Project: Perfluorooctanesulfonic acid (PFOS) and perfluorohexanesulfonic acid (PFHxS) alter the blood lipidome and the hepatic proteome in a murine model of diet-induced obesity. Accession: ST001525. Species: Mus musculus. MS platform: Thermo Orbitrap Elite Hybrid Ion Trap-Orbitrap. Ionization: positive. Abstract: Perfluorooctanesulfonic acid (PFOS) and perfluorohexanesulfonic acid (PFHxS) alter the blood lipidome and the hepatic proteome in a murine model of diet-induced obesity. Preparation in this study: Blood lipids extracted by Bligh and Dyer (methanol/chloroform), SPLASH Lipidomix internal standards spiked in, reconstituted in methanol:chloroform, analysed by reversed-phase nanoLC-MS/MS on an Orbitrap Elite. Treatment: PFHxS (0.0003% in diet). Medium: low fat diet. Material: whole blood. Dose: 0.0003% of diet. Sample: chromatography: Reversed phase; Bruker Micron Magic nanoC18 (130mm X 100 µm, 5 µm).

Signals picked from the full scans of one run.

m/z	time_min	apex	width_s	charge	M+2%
428.495	46.76	8.5e2	14	-	-
429.730	46.80	1.1e3	35	-	-
354.742	46.80	1.1e3	59	-	-
355.550	46.80	1.1e3	30	-	-
354.584	46.80	1.0e3	33	-	-
354.810	46.82	2.0e3	26	-	-
428.553	46.82	1.6e3	14	-	-
428.478	46.82	1.3e3	66	-	-
355.449	46.82	1.3e3	39	-	-
429.694	46.82	1.3e3	14	-	-
355.348	46.82	1.3e3	34	-	-
429.429	46.82	1.2e3	24	-	-
428.723	46.82	1.0e3	9	-	-
428.560	46.82	1.0e3	26	-	-
730.139	46.82	1.0e3	35	-	-
522.117	46.82	8.6e2	17	-	-
1024.237	46.82	7.6e2	12	-	-
355.636	46.82	7.5e2	28	-	-
355.588	46.82	7.2e2	11	-	-
417.040	46.86	6.8e3	39	-	-
596.136	46.86	3.8e3	18	-	-
360.066	46.86	3.1e3	50	-	-
374.103	46.86	3.1e3	25	-	-
429.442	46.86	3.0e3	25	1	-
355.334	46.86	2.7e3	25	1	-
354.193	46.86	2.5e3	33	2	-
706.208	46.86	1.9e3	109	-	-
354.802	46.86	1.9e3	34	-	-
400.005	46.86	1.8e3	23	-	-
428.731	46.86	1.8e3	27	-	-
549.057	46.86	1.7e3	21	-	-
429.702	46.86	1.7e3	25	-	-
429.589	46.86	1.7e3	46	-	-
355.567	46.86	1.6e3	26	-	-
355.469	46.86	1.5e3	46	-	-
428.520	46.86	1.3e3	33	-	-
458.971	46.86	1.3e3	21	-	-
428.407	46.86	1.3e3	29	-	-
354.643	46.86	1.3e3	25	-	-
354.572	46.86	1.3e3	24	-	-
672.170	46.86	1.2e3	32	-	-
354.560	46.86	1.2e3	22	-	-
428.422	46.86	1.2e3	16	-	-
354.794	46.86	1.1e3	54	-	-
428.714	46.86	1.1e3	30	-	-
1169.275	46.86	1.1e3	21	-	-
428.540	46.86	1.0e3	16	-	-
429.753	46.86	1.0e3	50	-	-
785.129	46.86	8.9e2	60	-	-
708.203	46.86	8.8e2	23	-	-
929.264	46.86	8.4e2	38	-	-
952.217	46.86	8.4e2	14	-	-
355.656	46.86	8.0e2	23	-	-
640.072	46.86	6.8e2	33	-	-
706.212	46.97	2.1e3	19	-	-
429.461	46.97	1.3e3	58	-	-
429.604	46.97	1.2e3	37	-	-
428.675	46.97	1.0e3	28	-	-
429.708	46.97	6.6e2	21	-	-
429.628	47.04	1.6e3	13	-	-
429.580	47.04	1.5e3	25	-	-
429.595	47.04	1.4e3	29	-	-
429.618	47.04	1.4e3	53	-	-
429.668	47.04	1.2e3	72	-	-
354.725	47.04	1.2e3	94	-	-
354.760	47.04	1.1e3	64	-	-
724.142	47.04	1.1e3	49	1	-
354.754	47.04	9.5e2	46	-	-
430.594	47.04	7.4e2	45	-	-
354.518	47.04	6.9e2	21	-	-
374.097	47.09	8.5e3	57	1	-
429.561	47.09	1.5e3	41	-	-
399.038	47.09	1.3e3	38	-	-
429.717	47.09	1.3e3	30	-	-
428.625	47.09	1.3e3	46	-	-
429.746	47.09	1.1e3	21	-	-
355.494	47.09	1.1e3	49	-	-
354.598	47.09	1.1e3	65	-	-
354.547	47.09	1.0e3	42	-	-
383.045	47.09	9.9e2	27	-	-
354.675	47.09	9.6e2	28	-	-
389.112	47.09	9.2e2	74	-	-
449.113	47.12	8.7e3	35	1	-
427.922	47.12	2.8e3	33	-	-
429.640	47.12	2.2e3	24	-	-
429.552	47.12	2.1e3	16	-	-
355.429	47.12	1.7e3	30	-	-
355.420	47.12	1.7e3	35	-	-
429.568	47.12	1.7e3	37	-	-
354.658	47.12	1.6e3	41	-	-
429.488	47.12	1.6e3	35	-	-
429.495	47.12	1.6e3	16	-	-
428.612	47.12	1.6e3	52	-	-
429.687	47.12	1.5e3	29	-	-
355.508	47.12	1.5e3	57	-	-
354.616	47.12	1.4e3	34	-	-
355.490	47.12	1.3e3	35	-	-
354.719	47.12	1.3e3	56	-	-
355.375	47.12	1.3e3	10	-	-
428.489	47.12	1.3e3	57	-	-
428.530	47.12	1.3e3	70	-	-
429.740	47.12	1.3e3	37	-	-
354.746	47.12	1.2e3	41	-	-
428.658	47.12	1.0e3	21	-	-
428.444	47.12	9.0e2	30	-	-
361.031	47.17	1.4e3	68	-	-
429.791	47.20	1.7e3	20	-	-
429.541	47.20	1.4e3	46	-	-
354.714	47.20	1.3e3	68	-	-
429.574	47.20	1.1e3	26	-	-
355.410	47.20	1.1e3	20	-	-
428.456	47.20	1.1e3	17	-	-
354.554	47.20	7.4e2	42	-	-
355.552	47.26	8.1e2	35	-	-
428.536	47.30	1.1e3	18	-	-
429.467	47.30	1.1e3	28	-	-
684.006	47.30	7.4e2	20	-	-
354.783	47.44	9.0e2	31	-	-
858.206	47.44	8.4e2	14	-	-
354.645	47.50	8.3e2	27	-	-
355.328	47.55	9.7e2	34	-	-
837.194	47.55	6.6e2	23	-	-
1220.343	47.61	2.1e3	21	-	-
355.316	47.61	1.6e3	27	-	-
428.743	47.61	1.6e3	31	-	-
428.676	47.61	1.4e3	22	-	-
593.597	47.61	1.3e3	25	-	-
429.414	47.61	1.2e3	23	-	-
428.604	47.61	1.2e3	69	-	-
355.542	47.61	1.1e3	42	-	-
429.503	47.61	9.8e2	42	-	-
428.621	47.61	8.8e2	21	-	-
551.502	47.61	8.6e2	25	-	-
557.150	47.68	9.1e3	28	1	24
980.276	47.68	8.9e3	23	-	-
711.110	47.68	8.9e3	19	1	-
566.070	47.68	8.8e3	19	-	-
998.286	47.68	8.4e3	19	1	79
1147.325	47.68	8.3e3	19	1	52
799.181	47.68	7.4e3	19	1	50
832.239	47.68	7.2e3	21	1	54
1146.324	47.68	6.9e3	17	-	-
639.627	47.68	6.8e3	46	-	-
445.084	47.68	6.6e3	23	-	-
758.568	47.68	6.4e3	19	1	-
819.209	47.68	6.3e3	21	-	-
767.134	47.68	6.3e3	19	-	-
788.616	47.68	6.0e3	50	-	-
1078.262	47.68	5.7e3	28	-	-
1096.257	47.68	5.2e3	21	-	-
782.567	47.68	4.8e3	19	-	-
1225.298	47.68	4.8e3	19	1	93
427.924	47.68	4.7e3	19	-	-
857.205	47.68	4.6e3	43	-	-
414.064	47.68	4.4e3	17	-	-
861.181	47.68	4.4e3	17	-	-
907.257	47.68	4.2e3	19	1	49
850.249	47.68	4.1e3	17	-	-
734.568	47.68	4.0e3	19	1	-
370.355	47.68	3.8e3	19	-	-
778.229	47.68	3.7e3	23	-	-
851.249	47.68	3.6e3	19	1	-
383.101	47.68	3.6e3	33	-	-
621.112	47.68	3.6e3	25	-	-
522.116	47.68	3.6e3	19	-	-
1300.319	47.68	3.5e3	17	1	76
1073.307	47.68	3.5e3	19	-	-
536.966	47.68	3.5e3	56	1	-
1023.238	47.68	3.4e3	19	1	-
639.070	47.68	3.3e3	17	1	-
519.101	47.68	3.2e3	17	-	-
728.161	47.68	3.0e3	27	-	-
1072.305	47.68	3.0e3	21	-	-
444.103	47.68	3.0e3	19	-	-
1080.261	47.68	2.9e3	27	1	-
1295.363	47.68	2.8e3	17	1	40
633.148	47.68	2.7e3	21	-	-
784.582	47.68	2.6e3	19	-	-
769.131	47.68	2.5e3	19	-	-
428.483	47.68	2.5e3	70	-	-
354.617	47.68	2.4e3	21	-	-
970.243	47.68	2.4e3	22	-	-
683.006	47.68	2.3e3	27	-	-
684.007	47.68	2.3e3	18	-	-
1156.277	47.68	2.3e3	23	-	-
429.696	47.68	2.2e3	18	-	-
355.404	47.68	2.2e3	19	-	-
428.545	47.68	2.1e3	57	-	-
480.205	47.68	2.1e3	19	-	-
765.154	47.68	2.0e3	30	1	-
405.961	47.68	2.0e3	52	-	-
634.648	47.68	2.0e3	52	-	-
441.336	47.68	1.9e3	28	-	-
429.615	47.68	1.9e3	33	-	-
677.175	47.68	1.9e3	25	-	-
649.666	47.68	1.9e3	54	-	-
721.201	47.68	1.9e3	27	-	-
447.081	47.68	1.8e3	15	-	-
637.162	47.68	1.8e3	19	-	-
429.632	47.68	1.8e3	44	-	-
429.791	47.68	1.7e3	24	-	-
355.455	47.68	1.7e3	39	-	-
429.678	47.68	1.6e3	39	-	-
354.542	47.68	1.6e3	25	-	-
1223.343	47.68	1.6e3	21	-	-
428.388	47.68	1.6e3	25	-	-
427.074	47.68	1.6e3	30	-	-
354.594	47.68	1.6e3	17	-	-
1169.274	47.68	1.6e3	47	-	-
787.108	47.68	1.5e3	17	-	-
550.058	47.68	1.5e3	32	-	-
423.326	47.68	1.5e3	23	-	-
1099.254	47.68	1.5e3	28	-	-
854.229	47.68	1.5e3	22	-	-
392.293	47.68	1.4e3	42	-	-
355.443	47.68	1.4e3	34	-	-
393.352	47.68	1.4e3	22	-	-
714.090	47.68	1.4e3	20	-	-
936.218	47.68	1.4e3	28	-	-
635.651	47.68	1.3e3	34	-	-
610.985	47.68	1.3e3	46	-	-
355.379	47.68	1.3e3	30	-	-
384.987	47.75	1.0e3	30	-	-
879.195	47.75	8.7e2	21	-	-
858.204	47.90	1.5e3	16	-	-
355.360	48.02	1.5e3	54	-	-
428.500	48.02	1.5e3	31	-	-
1173.254	48.02	9.7e2	33	-	-
762.589	48.06	8.2e3	48	-	-
354.192	48.06	3.9e3	21	-	-
385.117	48.06	3.9e3	20	-	-
354.805	48.06	3.7e3	26	-	-
427.922	48.06	3.2e3	21	-	-
430.388	48.06	3.1e3	24	-	-
640.630	48.06	2.9e3	27	-	-
355.530	48.06	2.4e3	26	-	-
354.604	48.06	2.3e3	22	-	-
785.129	48.06	2.1e3	29	-	-
354.666	48.06	1.9e3	22	-	-
1333.344	48.06	1.7e3	27	-	-
531.101	48.06	1.6e3	13	-	-
355.412	48.06	1.5e3	60	-	-
550.628	48.06	1.5e3	52	-	-
429.544	48.06	1.4e3	20	-	-
397.383	48.06	1.3e3	18	-	-
476.040	48.06	1.3e3	43	-	-
429.653	48.06	1.3e3	131	-	-
429.508	48.06	1.2e3	30	-	-
521.117	48.12	8.0e3	22	1	-
653.122	48.12	7.7e3	22	-	-
639.089	48.12	7.3e3	22	-	-
476.174	48.12	6.8e3	24	1	-
543.135	48.12	6.4e3	45	1	-
777.230	48.12	6.4e3	19	1	-
1191.301	48.12	6.1e3	24	-	-
727.161	48.12	5.4e3	22	-	-
581.101	48.12	5.3e3	17	-	-
906.257	48.12	5.2e3	22	-	-
382.045	48.12	5.0e3	27	-	-
368.991	48.12	4.7e3	22	-	-
507.082	48.12	4.6e3	24	-	-
601.177	48.12	4.4e3	24	-	-
729.139	48.12	4.4e3	29	-	-
374.103	48.12	4.3e3	22	-	-
651.178	48.12	3.9e3	17	-	-
565.052	48.12	3.6e3	19	-	-
789.618	48.12	3.4e3	17	-	-
485.151	48.12	3.2e3	22	-	-
1098.256	48.12	3.0e3	18	-	-
986.233	48.12	2.9e3	22	-	-
713.090	48.12	2.8e3	24	-	-
582.121	48.12	2.8e3	27	-	-
355.509	48.12	2.7e3	25	-	-
1222.344	48.12	2.6e3	22	1	-
771.077	48.12	2.5e3	15	-	-
1074.305	48.12	2.5e3	24	1	-
820.209	48.12	2.5e3	28	-	-
751.193	48.12	2.4e3	31	-	-
1266.320	48.12	2.4e3	24	-	-
354.732	48.12	2.3e3	30	-	-
429.528	48.12	2.2e3	20	-	-
355.459	48.12	2.2e3	27	-	-
478.190	48.12	2.2e3	27	-	-
354.711	48.12	2.1e3	24	-	-
567.572	48.12	2.1e3	64	-	-
802.180	48.12	2.1e3	21	-	-
428.507	48.12	2.0e3	20	-	-
852.229	48.12	2.0e3	24	1	-
443.068	48.12	2.0e3	36	-	-
670.172	48.12	1.9e3	21	-	-
354.654	48.12	1.9e3	31	-	-
541.174	48.12	1.9e3	22	-	-
1303.315	48.12	1.8e3	13	-	-
457.120	48.12	1.8e3	34	-	-
429.467	48.12	1.8e3	24	-	-
1336.343	48.12	1.8e3	31	1	-
446.084	48.12	1.8e3	24	-	-
428.700	48.12	1.7e3	27	-	-
1002.285	48.12	1.7e3	21	-	-
429.626	48.12	1.7e3	45	-	-
787.108	48.12	1.6e3	29	-	-
355.339	48.12	1.6e3	35	-	-
471.135	48.12	1.6e3	28	-	-
365.320	48.12	1.6e3	20	-	-
897.224	48.12	1.6e3	22	-	-
361.067	48.12	1.6e3	34	-	-
746.189	48.12	1.5e3	31	-	-
428.536	48.12	1.5e3	31	-	-
862.182	48.12	1.4e3	33	-	-
429.644	48.12	1.3e3	42	-	-
355.375	48.19	1.3e3	57	-	-
355.554	48.25	2.3e3	23	-	-
355.383	48.25	1.7e3	40	-	-
355.487	48.25	1.7e3	11	-	-
355.502	48.25	1.6e3	82	-	-
860.182	48.29	6.4e3	29	-	-
403.349	48.29	2.5e3	24	-	-
354.750	48.29	2.2e3	61	-	-
355.437	48.29	2.0e3	29	-	-
354.578	48.29	1.9e3	52	-	-
354.338	48.29	1.6e3	31	-	-
429.749	48.29	1.6e3	33	-	-
355.354	48.29	1.5e3	70	-	-
354.569	48.29	1.3e3	39	-	-
428.713	48.29	1.0e3	17	-	-
354.676	48.51	2.3e3	47	-	-
428.603	48.51	9.3e2	15	-	-
428.511	48.51	8.3e2	18	-	-
664.455	48.61	8.3e3	55	-	-
354.698	48.61	5.0e3	18	-	-
985.231	48.61	5.0e3	23	-	-
551.327	48.61	4.9e3	68	-	-
428.595	48.61	4.5e3	25	-	-
987.230	48.61	4.5e3	20	-	-
1299.318	48.61	4.1e3	18	1	-
1149.322	48.61	4.1e3	20	-	-
355.440	48.61	4.0e3	44	-	-
355.339	48.61	3.7e3	42	-	-
631.112	48.61	3.6e3	31	-	-
429.580	48.61	3.3e3	49	-	-
519.101	48.61	3.2e3	26	-	-
1156.279	48.61	3.1e3	26	-	-
858.205	48.61	3.0e3	29	-	-
783.571	48.61	3.0e3	20	-	-
1192.301	48.61	3.0e3	37	-	-
1266.320	48.61	3.0e3	18	-	-
442.011	48.61	3.0e3	20	-	-
354.736	48.61	3.0e3	25	-	-
1302.314	48.61	2.9e3	16	-	-
587.162	48.61	2.8e3	18	-	-
354.600	48.61	2.7e3	14	-	-
1220.343	48.61	2.7e3	18	-	-
897.224	48.61	2.6e3	16	-	-
355.446	48.61	2.6e3	61	-	-
535.005	48.61	2.4e3	22	-	-
355.396	48.61	2.4e3	42	-	-
354.683	48.61	2.3e3	22	-	-
428.464	48.61	2.3e3	16	-	-
370.241	48.61	2.3e3	14	-	-
531.101	48.61	2.2e3	31	-	-
428.388	48.61	2.2e3	30	-	-
428.529	48.61	2.2e3	30	-	-
428.632	48.61	2.1e3	24	-	-
429.539	48.61	2.1e3	26	-	-
984.274	48.61	2.1e3	22	-	-
354.703	48.61	2.0e3	19	-	-
354.763	48.61	1.9e3	50	-	-
684.007	48.61	1.9e3	16	-	-
397.383	48.61	1.9e3	36	-	-
399.039	48.61	1.8e3	19	-	-
494.050	48.61	1.8e3	60	-	-
771.077	48.61	1.8e3	34	-	-
428.682	48.61	1.8e3	19	-	-
354.528	48.61	1.7e3	19	-	-
355.647	48.61	1.6e3	16	-	-
1024.238	48.61	1.6e3	43	-	-
495.266	48.74	7.3e3	74	1	-
355.523	48.74	3.1e3	34	-	-
427.922	48.74	2.5e3	30	-	-
354.689	48.74	2.3e3	36	-	-
879.196	48.74	1.9e3	23	-	-
354.658	48.81	2.6e3	52	-	-
355.468	48.81	2.5e3	34	-	-
476.039	48.81	1.6e3	31	-	-
429.512	48.81	1.6e3	16	-	-
636.162	48.84	4.2e3	53	1	-
355.551	48.84	3.8e3	16	-	-
354.806	48.84	3.8e3	49	-	-
355.415	48.84	3.5e3	33	-	-
354.670	48.84	3.1e3	44	-	-
354.722	48.84	2.7e3	38	-	-
354.588	48.84	2.6e3	61	-	-
429.727	48.84	2.2e3	24	-	-
356.335	48.84	1.8e3	33	-	-
428.447	48.84	1.7e3	37	-	-
430.693	48.84	1.5e3	22	-	-
355.714	48.84	1.2e3	38	-	-
355.334	48.88	4.2e3	76	-	-
355.528	48.88	3.1e3	65	-	-
354.787	48.88	1.9e3	43	-	-
